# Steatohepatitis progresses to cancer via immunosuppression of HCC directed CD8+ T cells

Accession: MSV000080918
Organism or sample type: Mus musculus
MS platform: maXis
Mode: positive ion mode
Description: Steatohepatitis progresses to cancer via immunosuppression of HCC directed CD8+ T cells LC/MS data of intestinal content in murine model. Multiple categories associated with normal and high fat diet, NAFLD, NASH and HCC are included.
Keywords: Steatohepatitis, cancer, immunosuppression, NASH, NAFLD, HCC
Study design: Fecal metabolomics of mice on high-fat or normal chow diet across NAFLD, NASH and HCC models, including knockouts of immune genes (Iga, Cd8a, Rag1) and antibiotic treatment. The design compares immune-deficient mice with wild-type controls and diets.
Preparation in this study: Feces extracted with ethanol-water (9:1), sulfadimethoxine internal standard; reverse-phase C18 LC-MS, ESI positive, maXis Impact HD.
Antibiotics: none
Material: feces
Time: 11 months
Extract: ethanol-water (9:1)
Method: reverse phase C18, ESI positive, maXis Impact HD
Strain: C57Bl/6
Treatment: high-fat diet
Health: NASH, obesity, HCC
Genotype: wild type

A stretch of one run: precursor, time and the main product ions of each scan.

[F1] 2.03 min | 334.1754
334.1729(50)
332.1761(15)
332.1309(10)
331.9083(12)
322.9523(10)
312.1513(9)
304.0107(15)
276.9275(13)
272.1671(15)
268.1053(10)
246.1348(10)
246.0683(9)
234.0788(13)
222.0927(20)
221.0901(100)
213.1609(11)
205.9679(9)
201.1599(9)
201.0335(11)
198.1009(15)
193.0947(11)
181.0726(20)
177.0919(18)
175.0881(48)
171.0790(12)
169.0728(13)
168.1082(12)
159.0895(10)
149.0137(17)
148.0740(11)
132.0452(10)
110.0751(10)
110.0596(11)
86.0978(26)
84.0466(11)
75.8973(17)

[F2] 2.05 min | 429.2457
429.2447(100)
427.2495(33)
427.2083(13)
410.1102(14)
409.2155(18)
397.0608(14)
374.1641(17)
363.1994(35)
354.9986(17)
347.1544(13)
347.0536(14)
342.8749(12)
339.2316(12)
317.1144(12)
316.1469(12)
315.1548(19)
313.2108(12)
311.1957(12)
310.2085(16)
259.0198(12)
231.0616(15)
221.8638(12)
211.1036(19)
197.0928(19)
187.1228(16)
183.0690(16)
172.0255(12)
170.1427(18)
169.0179(13)
165.0990(15)
165.0191(13)
153.0342(16)
149.9355(14)
147.0741(13)
141.1030(12)
115.0842(11)

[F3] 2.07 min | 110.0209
110.0214(7)
105.0167(11)
99.0147(17)
97.0120(10)
96.0096(48)
95.0137(9)
90.9059(4)
87.0045(100)
86.0076(21)
78.0005(17)

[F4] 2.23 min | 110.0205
99.0149(34)
98.0180(5)
96.0095(34)
95.0125(14)
87.0055(100)
78.0007(26)

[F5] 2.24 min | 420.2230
418.2077(40)
405.1170(47)
398.9082(47)
380.3090(55)
377.2227(40)
362.0775(65)
360.2231(58)
355.1978(50)
355.0618(57)
338.1993(42)
321.2213(63)
310.9991(35)
306.8203(48)
306.1415(35)
305.1573(40)
297.8587(40)
289.9476(50)
285.0797(40)
281.9785(43)
280.1030(35)
274.9420(48)
263.1334(60)
253.1469(38)
252.0881(42)
245.1240(45)
237.0567(38)
231.0620(42)
226.1577(53)
220.9820(63)
204.0036(52)
199.1485(43)
165.0477(35)
155.0866(42)
151.1197(37)
127.0436(75)
116.0667(100)

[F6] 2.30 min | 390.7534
390.7501(35)
388.8656(18)
381.1035(24)
375.1873(19)
373.2349(14)
372.2234(100)
345.1895(16)
338.0960(17)
306.9675(15)
296.0036(17)
286.1399(25)
285.1763(83)
275.1642(22)
258.1267(16)
257.1628(23)
249.1295(15)
244.2103(19)
240.1274(14)
231.1691(14)
226.1457(19)
226.1159(41)
213.1598(86)
213.1225(19)
199.1083(15)
197.1306(25)
186.8841(18)
185.1638(86)
175.0288(18)
164.9966(16)
158.0660(15)
156.9874(14)
130.1083(17)
130.0854(27)
115.0853(24)
101.0139(25)
86.0961(65)

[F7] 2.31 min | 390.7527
390.7483(15)
373.2293(32)
372.2267(73)
354.2103(14)
348.9001(16)
343.9013(17)
341.2226(13)
337.1939(26)
329.0349(18)
306.9145(15)
294.9275(19)
284.9463(13)
282.1919(13)
277.1577(13)
260.2046(15)
257.1523(20)
229.0956(15)
226.1118(48)
213.1575(100)
213.1257(13)
198.1258(17)
186.1730(14)
185.1682(81)
181.1053(18)
170.1372(28)
169.1326(24)
161.0279(16)
158.0625(13)
156.0774(15)
149.0300(19)
148.0556(17)
147.1184(17)
129.1035(13)
122.0704(17)
98.0652(23)
86.1013(51)

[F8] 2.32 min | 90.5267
88.0228(18)
87.0051(100)
82.9980(7)
79.0190(10)
77.9994(8)

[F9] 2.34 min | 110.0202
99.0151(22)
98.0149(20)
97.0084(13)
96.0117(44)
95.0190(17)
87.0047(100)
82.9977(10)
78.0026(17)

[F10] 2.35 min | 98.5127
96.0078(32)
90.0035(22)
87.0061(100)
79.0195(18)

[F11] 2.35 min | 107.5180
105.0270(41)
95.0105(40)
93.0224(100)
89.0095(16)
80.0094(96)

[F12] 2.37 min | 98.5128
96.0094(62)
90.9481(6)
87.0049(100)
86.9472(15)

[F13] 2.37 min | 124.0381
124.0393(100)
113.9638(12)
109.0244(7)
84.9613(8)
80.0503(6)

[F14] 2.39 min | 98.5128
96.0112(69)
87.0052(100)
86.0051(9)
78.0005(20)
77.9819(13)

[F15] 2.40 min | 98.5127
96.0104(100)
95.0124(30)
87.0059(58)
86.9829(7)
86.0082(10)
85.9931(9)
82.9972(12)
77.9995(13)

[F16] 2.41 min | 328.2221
328.2255(100)
326.0801(10)
311.1982(10)
311.1260(19)
309.1328(12)
286.9668(9)
286.0768(10)
285.1352(9)
281.1306(10)
278.0036(10)
276.6935(20)
266.1181(13)
255.0767(18)
244.9685(11)
243.1005(9)
241.2398(9)
240.9563(10)
229.1562(20)
227.1376(8)
215.1376(23)
213.1577(61)
209.1316(9)
197.1417(17)
196.9911(12)
195.1728(12)
192.0305(8)
175.0121(13)
168.1371(10)
161.1050(9)
159.1073(11)
136.0709(9)
120.0784(9)
117.0712(12)
116.0701(67)
100.0767(42)
86.0974(47)

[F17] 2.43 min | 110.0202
103.1410(4)
99.0142(20)
97.0111(11)
96.0129(16)
93.0277(6)
89.0200(12)
87.0053(100)
86.0087(11)
82.9947(18)
77.9994(4)

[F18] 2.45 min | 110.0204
99.9479(7)
99.0142(9)
98.0134(10)
97.0236(10)
96.0090(60)
93.0186(12)
90.9505(14)
87.0054(100)
85.9942(10)
77.9999(34)

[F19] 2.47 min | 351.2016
351.1991(67)
349.1958(8)
349.1630(10)
346.1987(9)
341.6551(12)
339.2179(10)
328.1567(8)
325.1452(14)
325.0172(12)
321.1415(8)
317.9060(10)
307.1373(10)
284.9393(9)
278.9648(11)
270.0990(8)
264.9890(8)
261.1628(8)
250.7365(11)
246.0881(9)
239.9740(8)
236.1406(75)
231.0881(7)
221.0745(7)
217.1352(9)
213.0802(12)
209.1521(9)
208.1469(17)
202.1286(12)
193.9929(8)
170.0760(9)
144.0789(8)
127.0414(19)
123.0548(100)
120.0805(9)
103.0504(11)
75.0452(13)

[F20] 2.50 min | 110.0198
110.0221(16)
108.0207(28)
99.0140(22)
98.0121(14)
96.0104(69)
90.0067(18)
87.0025(100)
86.0080(24)

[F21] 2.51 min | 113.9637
113.9634(100)
90.9493(31)

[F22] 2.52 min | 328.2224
328.2271(100)
322.1889(23)
319.6653(12)
316.1262(12)
311.1618(67)
289.0710(11)
257.0335(16)
255.0717(14)
253.0487(12)
231.1719(14)
213.1612(26)
213.1227(19)
213.0868(15)
212.0872(11)
210.0306(13)
196.1327(19)
195.1315(12)
189.0374(14)
185.1634(15)
184.0926(10)
182.9493(13)
177.9690(13)
177.1148(14)
174.0462(14)
168.1380(11)
167.1444(16)
166.9783(12)
164.1085(11)
160.1409(10)
152.0716(10)
149.1339(10)
146.9847(11)
118.0704(17)
116.0735(22)
116.0441(10)
86.0968(13)

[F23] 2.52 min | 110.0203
110.0205(24)
99.0137(9)
97.0096(16)
96.0113(55)
95.9980(12)
87.0050(100)
82.9967(15)
77.9999(12)

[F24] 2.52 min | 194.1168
194.1155(100)
171.9874(12)
170.9328(5)
167.9754(6)
165.0070(4)
160.9655(6)
149.0107(8)
140.9580(4)
135.0400(12)
132.9574(5)
121.0839(6)
120.0817(23)
100.9678(5)
98.9772(4)
89.0572(7)
84.0524(6)

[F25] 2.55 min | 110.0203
107.0205(23)
99.9510(14)
99.0134(100)
98.0176(25)
96.0105(77)
95.0108(28)
90.9045(20)
87.0046(88)
86.0049(23)
82.9982(23)

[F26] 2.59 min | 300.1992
300.1975(100)
296.8957(9)
283.8355(9)
278.9770(6)
278.0894(7)
267.1374(7)
260.0241(7)
253.0977(8)
222.1887(9)
219.1384(10)
218.0110(8)
217.1227(7)
216.1242(9)
215.1406(5)
205.9869(6)
202.1068(27)
193.1416(27)
188.9722(7)
185.0983(11)
184.0917(7)
184.0232(4)
171.0804(9)
161.0088(4)
144.0681(8)
143.1109(8)
138.0577(8)
136.0019(12)
135.0933(9)
132.0995(12)
132.0795(6)
124.1225(6)
123.1192(15)
120.0811(9)
110.0216(5)
103.0952(4)

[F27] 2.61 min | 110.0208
99.9459(7)
98.9742(8)
97.0272(10)
96.0074(11)
87.0047(100)
86.0042(15)

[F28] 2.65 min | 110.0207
105.0140(40)
96.0092(80)
95.8918(33)
90.9034(19)
87.0037(100)
86.0111(35)

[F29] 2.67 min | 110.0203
99.9482(8)
99.0122(30)
98.0129(8)
96.0089(52)
91.0591(9)
90.9487(10)
89.0126(10)
87.0045(100)
86.0096(14)
78.0007(9)

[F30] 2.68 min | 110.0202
106.9050(11)
105.0155(27)
99.0475(11)
97.9925(10)
97.0086(21)
96.0100(56)
95.0178(12)
93.0192(11)
87.0056(100)
86.0076(11)

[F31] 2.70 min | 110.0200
105.0158(7)
99.0140(32)
98.0153(18)
96.0104(29)
95.0110(4)
87.0050(100)
86.9845(10)
77.9988(5)

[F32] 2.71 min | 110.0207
99.0126(4)
96.0093(50)
87.0047(100)
86.0075(11)
78.0035(21)

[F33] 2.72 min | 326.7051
326.7042(18)
325.1505(17)
309.1407(10)
304.1572(10)
303.7125(10)
287.1276(12)
285.2753(13)
284.1203(10)
284.0949(10)
278.9101(11)
264.0896(10)
262.9976(12)
262.1833(11)
254.0406(11)
244.1279(100)
231.1004(12)
227.1002(30)
222.1017(11)
213.1582(51)
209.1265(11)
206.9310(10)
202.1047(22)
200.9568(12)
197.1292(12)
191.1525(15)
185.1645(52)
176.0528(12)
170.1316(11)
170.0578(19)
147.0771(48)
131.0076(11)
130.0493(28)
111.1156(11)
86.0945(14)
84.0465(19)
81.0723(12)

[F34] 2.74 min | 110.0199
110.0205(18)
99.0153(40)
98.0054(8)
96.0104(26)
87.0053(100)
86.0086(7)
82.9975(16)

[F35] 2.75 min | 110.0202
99.9476(30)
99.0112(42)
97.0014(18)
96.0116(71)
90.9467(11)
90.0096(16)
87.0045(100)
77.9987(14)

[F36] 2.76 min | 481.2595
481.2597(100)
479.1576(6)
478.7729(4)
475.1618(4)
465.1036(6)
440.9798(5)
440.1619(5)
437.8868(4)
421.8855(5)
417.8743(5)
417.7148(4)
409.6673(8)
358.0429(6)
356.7802(5)
349.2135(8)
323.2269(4)
321.0356(5)
320.0291(4)
309.1753(5)
294.0337(6)
290.1378(6)
279.9124(6)
269.0900(7)
261.0272(10)
250.0848(5)
248.0562(6)
225.0970(5)
213.1602(6)
190.0239(6)
184.0708(5)
175.1067(5)
166.0730(6)
157.1071(6)
150.9704(5)
143.0102(4)
116.0726(6)

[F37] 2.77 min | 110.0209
108.0171(13)
107.8674(4)
106.9974(6)
106.0177(14)
105.0132(11)
103.9569(6)
100.9934(9)
99.0129(27)
98.9778(10)
98.0145(30)
96.9888(10)
96.0104(83)
92.0489(10)
90.0111(18)
87.0065(100)
86.0060(7)
77.9999(9)
77.0045(11)
75.0104(8)

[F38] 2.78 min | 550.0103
545.9579(13)
540.5103(14)
538.4949(24)
528.4894(13)
526.9912(100)
526.9232(11)
526.5019(30)
525.9154(10)
478.0143(16)
475.9630(14)
449.1287(12)
430.7203(10)
430.0450(13)
428.0171(10)
376.0025(10)
359.0825(12)
352.9532(10)
337.1400(20)
321.9318(12)
282.0347(10)
278.9212(11)
277.9491(11)
248.9132(11)
247.9328(19)
247.0013(13)
243.9483(11)
231.1105(11)
222.9671(10)
210.9236(10)
203.1038(11)
176.1019(10)
147.1055(10)
102.9404(12)
95.0085(10)
86.0979(21)
86.0602(16)

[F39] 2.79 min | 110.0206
101.9442(23)
100.0221(24)
99.0134(47)
98.0160(20)
96.0093(72)
90.9492(12)
90.0109(23)
88.9529(13)
87.0046(100)

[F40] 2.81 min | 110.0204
106.0159(13)
105.0140(16)
99.0119(12)
98.0127(11)
96.9918(18)
96.0098(36)
95.9952(10)
87.0552(14)
87.0382(15)
87.0041(100)
86.9753(10)
86.0070(16)
78.0004(34)
